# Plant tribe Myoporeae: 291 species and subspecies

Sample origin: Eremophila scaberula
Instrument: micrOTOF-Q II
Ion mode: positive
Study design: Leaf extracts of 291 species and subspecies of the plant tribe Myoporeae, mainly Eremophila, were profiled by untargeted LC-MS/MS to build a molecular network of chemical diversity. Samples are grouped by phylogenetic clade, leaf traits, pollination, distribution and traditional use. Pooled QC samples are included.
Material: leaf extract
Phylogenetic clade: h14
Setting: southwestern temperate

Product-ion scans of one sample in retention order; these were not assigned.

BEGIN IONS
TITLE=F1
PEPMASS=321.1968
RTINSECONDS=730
67.0547 11
81.0698 7
109.0995 19
139.0382 10
147.0794 12
175.0746 24
177.0540 7
177.0927 6
179.0686 9
191.0697 7
193.0853 100
194.0893 12
217.0838 8
303.1961 19
END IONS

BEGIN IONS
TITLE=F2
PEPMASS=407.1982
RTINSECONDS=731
95.0851 88
113.0949 16
203.0680 11
205.0860 20
227.1000 19
227.1401 18
229.0854 20
241.0820 22
241.1636 12
297.1865 30
311.1635 100
312.1663 18
329.1694 40
330.1812 11
END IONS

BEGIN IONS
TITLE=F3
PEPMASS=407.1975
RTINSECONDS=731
95.0858 100
113.0945 40
205.0884 16
215.1091 13
229.0865 12
241.0851 17
241.1387 13
245.1109 12
297.1775 22
311.1646 92
312.1658 22
315.1934 11
329.1725 69
330.1794 16
END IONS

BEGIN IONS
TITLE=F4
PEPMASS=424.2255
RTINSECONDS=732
95.0858 100
96.0908 11
113.0961 49
185.0965 8
205.0882 10
221.0806 11
233.0785 7
241.0834 8
311.1651 54
312.1656 13
327.1668 8
329.1753 50
330.1749 15
345.1725 7
END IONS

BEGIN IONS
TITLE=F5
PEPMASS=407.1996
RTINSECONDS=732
95.0847 100
113.0959 30
203.0719 18
215.1074 13
217.0836 15
241.0835 19
255.0988 12
283.1658 14
297.1808 30
311.1640 85
312.1649 36
315.1936 18
329.1724 56
330.1709 20
END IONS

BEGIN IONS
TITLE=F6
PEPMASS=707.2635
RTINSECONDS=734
121.0259 5
297.2002 3
501.1034 4
501.1508 3
519.1626 5
629.1917 4
647.2620 13
648.2546 3
667.7814 3
689.2600 9
690.2597 6
707.2693 100
END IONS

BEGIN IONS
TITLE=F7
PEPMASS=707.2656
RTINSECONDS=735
301.0758 5
501.1083 6
519.1354 5
611.2139 2
629.2363 7
630.2358 3
647.2620 7
647.4737 2
648.2466 4
666.6031 2
672.1681 2
689.2548 13
690.2692 5
707.2672 100
END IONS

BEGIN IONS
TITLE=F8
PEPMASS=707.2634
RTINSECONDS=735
121.0340 2
301.0721 2
501.1140 5
502.1357 2
519.1259 4
629.2336 4
629.3489 1
630.2563 2
647.2382 6
648.2465 6
649.2964 1
689.2607 17
690.2681 4
707.2674 100
END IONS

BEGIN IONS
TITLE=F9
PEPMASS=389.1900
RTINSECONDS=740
69.0686 8
191.1032 9
227.1158 12
229.1247 24
230.1256 14
255.1017 100
256.1086 14
273.1121 51
274.1195 17
311.1724 12
313.1434 11
313.1803 12
315.1201 12
341.1394 11
END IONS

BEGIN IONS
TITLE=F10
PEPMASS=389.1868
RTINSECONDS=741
169.0939 9
171.0773 9
185.0991 13
229.1231 36
255.1011 100
256.1039 20
257.1048 9
273.1141 44
274.1286 10
285.1801 9
311.1630 19
313.1719 18
315.1183 11
329.1769 11
END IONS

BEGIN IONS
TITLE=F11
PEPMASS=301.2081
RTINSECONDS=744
79.0524 9
95.0866 16
147.0816 10
171.0778 14
172.0878 10
173.0977 19
175.1128 100
185.0970 27
186.1053 9
199.1082 14
201.1270 12
213.1290 23
227.1445 50
283.2036 15
END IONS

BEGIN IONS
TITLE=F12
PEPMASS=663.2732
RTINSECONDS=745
285.1703 4
301.0704 5
475.1336 10
476.1344 4
585.2659 5
603.2510 16
604.2524 12
605.2314 5
640.1053 4
661.3484 4
663.2781 100
END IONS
